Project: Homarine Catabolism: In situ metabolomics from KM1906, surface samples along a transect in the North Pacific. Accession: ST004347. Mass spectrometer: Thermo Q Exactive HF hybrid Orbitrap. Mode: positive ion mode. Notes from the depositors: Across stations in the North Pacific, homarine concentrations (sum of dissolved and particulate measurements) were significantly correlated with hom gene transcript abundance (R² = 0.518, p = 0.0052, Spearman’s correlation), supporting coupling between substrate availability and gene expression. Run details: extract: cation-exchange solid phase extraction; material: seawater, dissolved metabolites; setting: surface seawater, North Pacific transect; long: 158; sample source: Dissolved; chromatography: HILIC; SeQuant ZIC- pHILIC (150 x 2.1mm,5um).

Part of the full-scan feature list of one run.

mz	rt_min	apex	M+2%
183.161	8.80	3.3e4	-
184.072	8.80	2.8e4	-
116.053	8.80	2.3e4	-
284.295	8.80	1.9e4	-
202.108	8.80	1.7e4	-
79.125	8.81	2.3e4	-
265.119	8.81	1.8e4	-
144.081	8.81	1.6e4	-
229.082	8.83	3.1e4	-
84.081	8.83	1.8e4	-
313.176	8.83	1.7e4	-
222.950	8.84	1.8e4	-
161.096	8.87	9.9e4	-
256.264	8.87	8.3e4	-
336.326	8.87	7.8e4	-
316.189	8.87	3.4e4	-
142.080	8.87	3.4e4	-
288.290	8.87	2.9e4	-
384.359	8.87	2.9e4	-
343.154	8.87	2.8e4	-
366.374	8.87	2.6e4	-
680.482	8.87	2.5e4	-
332.186	8.87	2.5e4	-
420.333	8.87	2.3e4	-
244.264	8.87	2.2e4	-
360.181	8.87	2.2e4	-
425.267	8.87	2.1e4	-
151.112	8.87	1.7e4	-
123.117	8.87	1.6e4	-
212.075	8.89	7.0e4	-
96.056	8.89	3.5e4	-
191.128	8.89	1.7e4	-
230.175	8.89	1.7e4	-
170.101	8.91	4.3e4	-
198.149	8.91	2.0e4	-
278.995	8.91	1.6e4	-
210.093	8.92	1.7e4	-
154.086	8.92	1.5e4	-
120.066	8.94	5.6e4	-
224.128	8.95	8.5e4	-
178.108	8.95	6.8e4	-
235.042	8.95	6.7e4	-
215.080	8.95	4.8e4	-
255.021	8.95	3.2e4	-
237.011	8.95	2.1e4	-
98.061	8.95	1.7e4	-
199.127	8.95	1.6e4	-
249.185	8.95	1.6e4	-
181.123	8.97	1.9e4	-
120.973	8.98	2.1e4	-
231.040	8.98	2.0e4	-
162.907	8.98	1.9e4	-
124.041	8.98	1.9e4	-
155.118	8.98	1.6e4	-
114.067	9.00	1.8e4	-
319.055	9.01	1.8e4	-
218.212	9.01	1.6e4	-
105.034	9.01	1.6e4	-
225.087	9.01	1.6e4	-
154.059	9.03	1.8e4	-
200.103	9.03	1.8e4	-
402.885	9.03	1.7e4	-
116.127	9.05	2.5e4	-
291.069	9.05	2.4e4	-
212.033	9.06	5.5e4	-
193.095	9.06	2.3e4	-
268.250	9.06	1.7e4	-
101.071	9.08	3.3e4	-
315.921	9.08	2.7e4	-
401.888	9.08	2.4e4	-
164.982	9.08	1.9e4	-
356.280	9.08	1.9e4	-
166.065	9.09	2.4e4	-
227.546	9.09	1.9e4	-
125.083	9.09	1.9e4	-
274.911	9.09	1.9e4	-
300.977	9.09	1.8e4	-
224.071	9.09	1.8e4	-
124.041	9.09	1.6e4	-
145.097	9.11	2.6e4	-
290.035	9.11	2.0e4	-
156.085	9.11	1.9e4	-
436.343	9.11	1.9e4	-
438.829	9.11	1.7e4	-
166.072	9.11	1.6e4	-
127.050	9.13	9.0e4	-
154.050	9.13	7.8e4	-
96.958	9.13	4.3e4	-
161.092	9.13	3.4e4	-
160.035	9.13	2.8e4	-
166.975	9.13	2.4e4	-
422.870	9.13	1.8e4	-
188.948	9.13	1.6e4	-
122.072	9.13	1.6e4	-
203.956	9.14	4.0e4	-
124.112	9.14	2.8e4	-
396.395	9.14	1.8e4	-
286.118	9.14	1.7e4	-
152.071	9.16	6.4e4	-
100.040	9.16	5.6e4	-
167.079	9.16	4.5e4	-
157.097	9.16	2.8e4	-
120.102	9.16	2.4e4	-
137.082	9.16	2.1e4	-
244.264	9.16	1.6e4	-
141.114	9.17	8.5e4	-
137.984	9.17	6.9e4	-
202.922	9.17	5.9e4	-
162.929	9.17	5.6e4	-
256.059	9.17	3.5e4	-
205.947	9.17	3.1e4	-
399.892	9.17	2.8e4	-
125.119	9.17	2.4e4	-
124.041	9.17	2.2e4	-
360.181	9.17	2.0e4	-
140.144	9.17	1.9e4	-
343.154	9.17	1.9e4	-
228.160	9.17	1.9e4	-
164.092	9.17	1.9e4	-
274.894	9.17	1.8e4	-
300.885	9.19	5.7e4	-
378.863	9.19	3.2e4	-
366.052	9.19	2.8e4	-
71.069	9.19	2.5e4	-
214.984	9.19	2.4e4	-
332.186	9.19	1.9e4	-
469.939	9.19	1.6e4	-
397.916	9.19	1.5e4	-
76.104	9.21	9.2e4	-
223.037	9.21	2.3e4	-
268.894	9.21	2.2e4	-
225.135	9.21	1.7e4	-
201.092	9.21	1.7e4	-
356.881	9.22	6.0e4	-
120.096	9.22	3.4e4	-
275.928	9.22	2.4e4	-
157.170	9.22	2.1e4	-
280.900	9.22	1.9e4	-
155.118	9.22	1.7e4	-
144.928	9.24	8.9e4	-
195.000	9.24	8.7e4	-
168.946	9.24	7.8e4	-
234.918	9.24	6.9e4	-
101.108	9.24	4.6e4	-
373.095	9.24	4.3e4	-
188.027	9.24	2.9e4	-
234.134	9.24	1.9e4	-
430.025	9.24	1.9e4	-
227.546	9.24	1.8e4	-
164.141	9.24	1.8e4	-
136.950	9.24	1.6e4	-
75.097	9.25	3.0e4	-
118.050	9.25	2.5e4	-
418.153	9.25	2.4e4	-
382.131	9.25	2.2e4	-
338.870	9.25	2.2e4	-
207.071	9.25	2.0e4	-
168.066	9.25	1.9e4	-
161.983	9.25	1.7e4	-
240.919	9.27	4.1e4	-
78.956	9.27	3.2e4	-
256.118	9.27	2.8e4	-
279.903	9.27	2.2e4	-
294.973	9.27	2.1e4	-
186.944	9.27	2.0e4	-
224.992	9.27	1.8e4	-
425.267	9.27	1.7e4	-
218.937	9.28	8.9e4	-
478.866	9.28	3.9e4	-
209.015	9.28	2.6e4	-
140.021	9.28	1.9e4	-
128.071	9.28	1.6e4	-
335.979	9.30	3.4e4	-
154.086	9.30	1.6e4	-
165.067	9.31	1.7e4	-
182.048	9.31	1.6e4	-
399.109	9.33	2.5e4	-
107.061	9.33	2.0e4	-
552.872	9.33	1.9e4	-
213.160	9.33	1.8e4	-
251.223	9.33	1.7e4	-
151.112	9.33	1.6e4	-
318.028	9.33	1.6e4	-
336.862	9.34	2.6e4	-
106.075	9.34	1.8e4	-
356.990	9.34	1.7e4	-
278.892	9.34	1.6e4	-
276.895	9.36	3.4e4	-
155.950	9.36	2.2e4	-
202.108	9.36	2.0e4	-
278.203	9.36	2.0e4	-
188.128	9.36	1.7e4	-
432.239	9.36	1.6e4	-
84.081	9.36	1.6e4	-
76.076	9.36	1.6e4	-
115.051	9.38	2.5e4	-
292.036	9.39	1.0e5	-
140.959	9.39	9.9e4	-
349.995	9.39	4.9e4	-
141.984	9.39	2.0e4	-
98.919	9.39	1.6e4	-
112.040	9.41	3.2e4	-
200.968	9.41	2.5e4	-
416.217	9.41	1.9e4	-
249.185	9.41	1.9e4	-
288.156	9.41	1.7e4	-
226.108	9.42	3.8e4	-
216.095	9.42	3.6e4	-
217.119	9.42	2.2e4	-
520.356	9.42	2.2e4	-
184.061	9.44	2.9e4	-
237.936	9.46	2.9e4	-
187.127	9.46	1.9e4	-
219.941	9.46	1.7e4	-
288.290	9.46	1.6e4	-
222.950	9.46	1.5e4	-
291.830	9.47	1.6e4	-
148.035	9.49	5.4e4	-
231.875	9.49	3.2e4	-
182.082	9.49	2.5e4	-
409.950	9.49	2.4e4	-
235.869	9.49	1.9e4	-
729.931	9.50	2.1e4	-
191.999	9.50	1.9e4	-
143.082	9.52	6.7e4	-
722.979	9.52	5.1e4	-
724.976	9.52	4.6e4	-
739.102	9.52	3.1e4	-
198.149	9.52	1.9e4	-
188.128	9.52	1.8e4	-
745.093	9.52	1.8e4	-
221.938	9.52	1.7e4	-
737.105	9.52	1.7e4	-
136.076	9.52	1.6e4	-
222.113	9.52	1.6e4	-
716.027	9.54	1.0e5	-
712.069	9.54	2.6e4	-
727.934	9.54	2.4e4	-
748.052	9.54	2.3e4	-
181.999	9.54	2.2e4	-
127.100	9.54	1.9e4	-
95.019	9.54	1.6e4	-
446.055	9.55	2.8e4	-
318.939	9.55	2.4e4	-
553.060	9.55	2.3e4	-
166.086	9.55	2.1e4	-
246.134	9.55	1.6e4	-
158.981	9.57	2.9e4	-
554.058	9.57	2.6e4	-
718.984	9.57	2.3e4	-
336.054	9.57	1.9e4	-
313.984	9.57	1.9e4	-
193.134	9.57	1.7e4	-
722.017	9.58	6.9e4	-
719.059	9.58	6.6e4	-
714.030	9.58	5.4e4	-
720.982	9.58	4.3e4	-
343.006	9.58	4.2e4	-
741.099	9.58	4.1e4	-
340.048	9.58	3.9e4	-
707.077	9.58	3.1e4	-
552.061	9.58	2.8e4	-
179.041	9.58	2.5e4	-
744.057	9.58	2.5e4	-
177.044	9.58	2.4e4	-
555.537	9.58	2.1e4	-
123.067	9.58	1.9e4	-
347.962	9.58	1.9e4	-
147.077	9.58	1.9e4	-
448.051	9.58	1.9e4	-
721.056	9.58	1.9e4	-
168.961	9.58	1.7e4	-
224.113	9.58	1.6e4	-
282.031	9.58	1.5e4	-
338.050	9.60	3.5e4	-
345.003	9.60	3.4e4	-
724.014	9.60	3.3e4	-
115.958	9.60	2.9e4	-
183.996	9.60	2.5e4	-
444.057	9.60	2.3e4	-
213.094	9.60	2.2e4	-
501.055	9.60	1.9e4	-
341.009	9.60	1.7e4	-
168.069	9.60	1.6e4	-
292.015	9.62	9.4e4	-
198.011	9.62	9.4e4	-
746.055	9.62	3.0e4	-
743.096	9.62	2.7e4	-
349.959	9.62	2.1e4	-
219.941	9.62	2.1e4	-
175.913	9.62	1.9e4	-
726.973	9.63	2.7e4	-
378.906	9.63	2.1e4	-
314.780	9.63	2.0e4	-
251.985	9.63	1.8e4	-
97.017	9.65	9.1e4	-
209.987	9.65	3.3e4	-
211.985	9.65	2.2e4	-
164.971	9.65	1.6e4	-
257.153	9.66	6.6e4	-
200.008	9.66	3.5e4	-
216.940	9.66	3.4e4	-
141.030	9.66	2.6e4	-
174.994	9.66	2.6e4	-
104.024	9.66	2.3e4	-
376.898	9.66	1.6e4	-
156.984	9.68	7.4e4	-
189.015	9.68	3.1e4	-
254.824	9.68	2.8e4	-
158.118	9.68	1.7e4	-
725.937	9.68	1.7e4	-
284.295	9.68	1.6e4	-
308.763	9.68	1.6e4	-
332.186	9.68	1.6e4	-
214.943	9.70	5.3e4	-
220.031	9.70	2.2e4	-
291.831	9.70	2.2e4	-
96.033	9.70	1.9e4	-
146.093	9.70	1.7e4	-
173.092	9.70	1.6e4	-
173.916	9.71	2.8e4	-
123.972	9.71	1.9e4	-
250.804	9.71	1.9e4	-
176.140	9.71	1.8e4	-
134.064	9.71	1.6e4	-
146.001	9.71	1.6e4	-
516.806	9.71	1.6e4	-
263.952	9.71	1.6e4	-
294.033	9.73	4.3e4	-
200.103	9.73	2.5e4	-
140.082	9.73	2.1e4	-
190.849	9.73	1.7e4	-
187.144	9.74	6.0e4	-
244.118	9.74	5.5e4	-
96.922	9.74	4.8e4	-
233.872	9.74	4.1e4	-
351.991	9.74	3.7e4	-
407.953	9.74	2.7e4	-
552.872	9.74	1.7e4	-
211.072	9.74	1.7e4	-
110.061	9.74	1.6e4	-
191.948	9.76	8.5e4	-
138.907	9.76	7.6e4	-
140.904	9.76	5.4e4	-
256.821	9.76	4.2e4	-
205.993	9.76	3.0e4	-
133.061	9.76	2.3e4	-
200.859	9.76	2.3e4	-
680.481	9.76	2.1e4	-
192.846	9.76	2.1e4	-
141.955	9.76	1.9e4	-
196.865	9.78	5.3e4	-
198.862	9.78	5.0e4	-
289.176	9.78	2.4e4	-
198.918	9.78	1.8e4	-
88.022	9.78	1.7e4	-
91.051	9.78	1.6e4	-
189.950	9.79	8.0e4	-
121.975	9.79	4.5e4	-
182.033	9.79	2.5e4	-
258.818	9.79	2.1e4	-
153.091	9.79	1.8e4	-
211.108	9.79	1.8e4	-
98.919	9.79	1.8e4	-
128.071	9.79	1.6e4	-
458.847	9.81	2.5e4	-
140.071	9.81	1.8e4	-
314.147	9.81	1.8e4	-
476.857	9.81	1.8e4	-
202.180	9.81	1.6e4	-
155.107	9.81	1.6e4	-
128.082	9.81	1.6e4	-
196.976	9.82	2.1e4	-
286.118	9.82	1.7e4	-
96.056	9.84	3.7e4	-
276.895	9.84	3.6e4	-
155.950	9.84	2.9e4	-
241.004	9.84	2.5e4	-
107.061	9.84	2.1e4	-
311.905	9.84	2.0e4	-
106.053	9.84	1.9e4	-
97.051	9.84	1.9e4	-
70.041	9.84	1.6e4	-
399.109	9.86	2.8e4	-
221.922	9.86	2.4e4	-
160.023	9.86	2.4e4	-
382.130	9.86	2.2e4	-
86.097	9.86	2.1e4	-
142.004	9.86	1.7e4	-
255.021	9.86	1.7e4	-
136.062	9.87	2.0e4	-
124.100	9.87	2.0e4	-
120.941	9.87	1.9e4	-
123.117	9.87	1.8e4	-
72.045	9.87	1.6e4	-
63.027	9.89	2.4e4	-
336.862	9.89	2.4e4	-
108.081	9.89	2.1e4	-
60.058	9.90	3.9e4	-
160.133	9.90	3.2e4	-
